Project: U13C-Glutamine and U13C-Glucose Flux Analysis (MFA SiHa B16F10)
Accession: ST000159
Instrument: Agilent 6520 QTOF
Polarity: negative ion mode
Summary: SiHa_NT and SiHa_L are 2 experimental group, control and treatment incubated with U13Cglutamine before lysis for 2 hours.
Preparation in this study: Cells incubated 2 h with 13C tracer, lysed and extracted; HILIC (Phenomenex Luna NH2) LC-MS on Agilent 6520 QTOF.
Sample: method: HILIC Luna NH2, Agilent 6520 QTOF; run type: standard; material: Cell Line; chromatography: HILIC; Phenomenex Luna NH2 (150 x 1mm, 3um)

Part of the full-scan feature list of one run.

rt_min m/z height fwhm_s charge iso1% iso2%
15.90 519.330 7.5e2 6 - - -
15.90 171.139 7.3e2 25 - - -
15.91 416.268 1.8e3 126 - - -
15.91 404.234 1.3e3 28 - - -
15.91 271.097 1.3e3 23 - - -
15.91 141.017 1.1e3 11 - - -
15.91 235.181 1.0e3 22 - - -
15.91 418.245 9.9e2 20 - - -
15.91 347.210 7.7e2 67 - - -
15.91 673.370 7.5e2 19 - - -
15.93 543.076 7.6e2 6 - - -
15.95 390.252 9.4e2 10 - - -
15.95 238.983 7.8e2 11 - - -
15.96 174.060 1.6e3 27 - - -
15.96 461.292 1.6e3 6 - - -
15.96 462.931 1.1e3 11 - - -
15.96 275.109 9.1e2 5 - - -
15.96 257.922 7.6e2 5 - - -
15.98 384.956 8.3e2 12 - - -
16.00 285.097 1.4e3 29 - - -
16.00 192.070 1.2e3 32 - - -
16.03 729.152 8.6e2 48 1 49 -
16.05 275.105 9.9e2 5 - - -
16.05 118.022 9.6e2 8 - - -
16.05 564.046 8.5e2 14 - - -
16.06 135.019 1.3e3 22 - - -
16.06 176.979 9.9e2 8 - - -
16.08 519.332 7.4e2 30 - - -
16.10 275.022 1.6e3 12 - - -
16.10 217.100 8.8e2 19 - - -
16.10 414.250 8.2e2 6 - - -
16.11 712.134 1.1e3 20 - - -
16.11 193.054 1.1e3 78 - - -
16.11 227.203 8.2e2 9 - - -
16.13 361.189 9.8e2 5 - - -
16.15 828.116 1.3e3 20 - - -
16.15 177.039 9.2e2 10 - - -
16.15 391.946 8.7e2 12 - - -
16.16 475.304 1.2e3 25 - - -
16.18 782.133 1.8e3 18 1 29 -
16.18 390.252 1.0e3 8 - - -
16.18 257.925 8.0e2 18 - - -
16.21 459.300 1.2e3 17 - - -
16.21 678.096 1.0e3 18 - - -
16.21 434.286 1.0e3 8 - - -
16.21 275.104 9.9e2 9 - - -
16.21 346.054 7.7e2 10 - - -
16.23 540.920 9.9e2 12 - - -
16.23 470.923 7.8e2 12 - - -
16.23 491.299 7.6e2 21 - - -
16.25 392.577 1.8e3 20 - - -
16.25 363.033 1.3e3 13 - - -
16.25 143.107 8.7e2 34 - - -
16.25 463.274 8.7e2 10 - - -
16.25 436.961 8.2e2 12 - - -
16.26 822.103 1.0e3 22 - - -
16.26 702.073 8.6e2 20 - - -
16.28 444.939 1.3e3 7 - - -
16.28 353.072 1.1e3 19 - - -
16.28 367.081 9.6e2 6 - - -
16.28 391.950 8.7e2 11 - - -
16.28 78.959 8.5e2 25 - - -
16.28 234.922 8.1e2 9 - - -
16.28 129.020 7.6e2 17 - - -
16.30 448.989 9.2e2 5 - - -
16.31 363.029 1.1e3 10 - - -
16.31 391.955 1.0e3 13 - - -
16.31 257.928 8.5e2 9 - - -
16.31 434.293 8.0e2 6 - - -
16.31 699.126 7.5e2 24 - - -
16.33 227.202 8.4e2 29 - - -
16.33 354.958 7.6e2 24 - - -
16.33 186.974 7.5e2 22 - - -
16.35 387.976 9.4e2 15 - - -
16.35 410.961 9.1e2 9 - - -
16.35 309.995 7.7e2 14 - - -
16.36 307.989 9.4e2 11 - - -
16.38 254.912 1.5e3 12 - - -
16.38 145.014 1.1e3 18 - - -
16.38 489.293 8.4e2 21 - - -
16.38 488.942 8.4e2 17 - - -
16.38 466.945 7.9e2 17 - - -
16.40 285.100 1.1e3 32 - - -
16.40 446.967 7.4e2 10 - - -
16.41 291.035 1.4e3 26 - - -
16.41 274.891 1.3e3 9 - - -
16.41 253.914 1.1e3 16 - - -
16.41 134.969 7.3e2 9 - - -
16.43 426.882 1.4e3 14 - - -
16.43 378.969 1.1e3 13 - - -
16.43 352.861 8.9e2 20 - - -
16.43 254.955 7.8e2 11 - - -
16.45 176.929 1.1e3 9 - - -
16.45 349.903 1.0e3 8 - - -
16.45 579.069 9.8e2 14 - - -
16.45 267.033 7.3e2 12 - - -
16.46 118.943 1.8e3 16 - - -
16.46 289.951 1.7e3 13 - - -
16.46 541.033 1.0e3 16 - - -
16.46 197.957 9.2e2 28 - - -
